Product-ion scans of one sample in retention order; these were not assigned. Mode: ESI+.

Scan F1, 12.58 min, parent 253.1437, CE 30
tall (> 33 %): 50.746 54.856 59.244 176.220

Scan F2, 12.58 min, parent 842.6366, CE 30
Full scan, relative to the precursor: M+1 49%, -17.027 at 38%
tall (> 33 %): 184.073
short (≤ 8 %): 204.074 206.866 318.661 391.803

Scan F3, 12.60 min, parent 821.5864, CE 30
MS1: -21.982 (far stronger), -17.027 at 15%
tall (> 33 %): 184.073
short (≤ 8 %): 86.097 146.981 638.521

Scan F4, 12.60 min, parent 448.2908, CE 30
tall (> 33 %): 88.112 100.115 116.989
medium (8–33 %): 90.978 102.128 126.973 212.133

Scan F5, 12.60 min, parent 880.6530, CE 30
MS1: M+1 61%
tall (> 33 %): 184.073
medium (8–33 %): 437.333 695.537 761.482

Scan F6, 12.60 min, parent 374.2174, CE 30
tall (> 33 %): 53.608 63.634 63.683 67.199 72.569 88.112 101.353 283.124

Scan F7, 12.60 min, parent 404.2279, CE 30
tall (> 33 %): 52.178 56.554 61.707 70.128 71.845 155.979 389.586

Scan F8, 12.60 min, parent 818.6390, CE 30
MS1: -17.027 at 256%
tall (> 33 %): 184.074
medium (8–33 %): 406.868 538.668 802.977

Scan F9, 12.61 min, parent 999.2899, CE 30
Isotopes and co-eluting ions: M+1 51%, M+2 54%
tall (> 33 %): 205.135 208.754 261.242 494.762 572.930

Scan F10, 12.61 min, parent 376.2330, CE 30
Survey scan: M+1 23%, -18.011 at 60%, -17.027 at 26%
tall (> 33 %): 99.044 113.060 192.355

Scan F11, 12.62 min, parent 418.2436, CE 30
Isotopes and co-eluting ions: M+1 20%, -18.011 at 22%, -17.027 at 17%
tall (> 33 %): 61.956 62.402 84.355 98.711 142.877 360.533 374.016

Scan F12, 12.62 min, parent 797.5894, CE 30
tall (> 33 %): 184.073

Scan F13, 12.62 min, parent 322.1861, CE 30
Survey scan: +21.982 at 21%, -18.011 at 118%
tall (> 33 %): 63.110 87.140 88.748 118.012 131.572 205.157 212.649

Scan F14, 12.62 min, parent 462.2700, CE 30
tall (> 33 %): 69.070 71.086 83.085 88.073 88.112 97.101 98.943 102.128 111.117 225.813

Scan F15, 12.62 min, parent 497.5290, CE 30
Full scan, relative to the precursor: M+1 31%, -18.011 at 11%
tall (> 33 %): 59.061 61.986 89.105 97.101 111.117 133.085 424.114

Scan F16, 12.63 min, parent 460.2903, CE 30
tall (> 33 %): 78.097 88.112 119.085 153.117 159.065 363.760 383.316 387.963

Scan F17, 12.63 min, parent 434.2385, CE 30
tall (> 33 %): 88.112 127.802 289.501

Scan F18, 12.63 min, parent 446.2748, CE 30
tall (> 33 %): 65.006 88.112 166.954 302.127

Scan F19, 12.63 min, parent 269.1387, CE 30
tall (> 33 %): 109.102 180.153 183.816

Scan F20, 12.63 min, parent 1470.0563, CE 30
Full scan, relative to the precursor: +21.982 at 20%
tall (> 33 %): 184.073 341.304 563.509 564.510 625.522 626.523 978.867
medium (8–33 %): 254.834

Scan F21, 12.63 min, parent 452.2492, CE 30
tall (> 33 %): 89.060 100.880 151.085 175.108 312.876

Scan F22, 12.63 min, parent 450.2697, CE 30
tall (> 33 %): 53.981 59.061 88.112 268.201 295.125 416.076

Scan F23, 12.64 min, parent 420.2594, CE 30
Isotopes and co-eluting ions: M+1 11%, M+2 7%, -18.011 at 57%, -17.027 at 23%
tall (> 33 %): 56.799 69.966 88.786 106.859 213.146

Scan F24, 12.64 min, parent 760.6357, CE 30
tall (> 33 %): 184.073

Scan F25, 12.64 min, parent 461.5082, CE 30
tall (> 33 %): 57.070 59.060 69.070 71.086 83.086 85.101 88.112 97.101 111.117 115.075

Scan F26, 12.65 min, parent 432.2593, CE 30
tall (> 33 %): 54.907 88.112 91.404 101.790 119.448 121.428 307.522 329.068

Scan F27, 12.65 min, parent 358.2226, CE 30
tall (> 33 %): 75.881 88.112 89.891 174.872

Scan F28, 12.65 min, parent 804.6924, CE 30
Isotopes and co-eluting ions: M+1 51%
tall (> 33 %): 184.074 341.178
medium (8–33 %): 159.164

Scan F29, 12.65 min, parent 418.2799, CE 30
tall (> 33 %): 74.956 88.112 130.097 151.111 382.986

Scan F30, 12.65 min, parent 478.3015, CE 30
tall (> 33 %): 88.112
medium (8–33 %): 72.843 83.876 153.393 201.626 296.630

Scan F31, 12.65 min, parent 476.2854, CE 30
tall (> 33 %): 65.356 73.216 78.825 88.112

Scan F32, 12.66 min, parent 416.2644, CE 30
tall (> 33 %): 52.009 59.060 88.112 119.085 163.910

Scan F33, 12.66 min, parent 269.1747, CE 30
tall (> 33 %): 58.222 68.765 70.798 85.807 156.097 161.059

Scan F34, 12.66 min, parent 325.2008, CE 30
tall (> 33 %): 54.992 60.288 87.693 118.490 123.080

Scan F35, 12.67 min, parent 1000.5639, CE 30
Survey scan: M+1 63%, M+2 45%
tall (> 33 %): 119.085
medium (8–33 %): 322.763 334.796 405.140 427.251 514.892 830.257

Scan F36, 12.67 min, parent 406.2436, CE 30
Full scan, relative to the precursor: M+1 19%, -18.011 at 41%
tall (> 33 %): 52.954 88.111 90.103 196.205

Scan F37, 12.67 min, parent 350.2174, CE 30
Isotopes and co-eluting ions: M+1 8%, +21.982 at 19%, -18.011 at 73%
tall (> 33 %): 72.149 106.286 117.544 193.947

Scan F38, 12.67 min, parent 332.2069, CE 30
tall (> 33 %): 71.225 88.113 96.756 101.059 101.539 114.338 137.499 153.370 169.085 183.340

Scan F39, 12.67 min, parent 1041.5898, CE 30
tall (> 33 %): 221.130 289.347 651.424

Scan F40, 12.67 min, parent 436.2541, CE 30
tall (> 33 %): 149.023
medium (8–33 %): 167.034 337.167 339.128

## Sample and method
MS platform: Thermo Orbitrap ID-X Tribrid
Study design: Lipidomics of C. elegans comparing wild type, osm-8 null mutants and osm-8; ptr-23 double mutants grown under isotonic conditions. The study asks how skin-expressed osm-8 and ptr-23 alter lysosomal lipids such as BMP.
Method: positive mode lipidomics, C18
Run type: pooled QC
Sample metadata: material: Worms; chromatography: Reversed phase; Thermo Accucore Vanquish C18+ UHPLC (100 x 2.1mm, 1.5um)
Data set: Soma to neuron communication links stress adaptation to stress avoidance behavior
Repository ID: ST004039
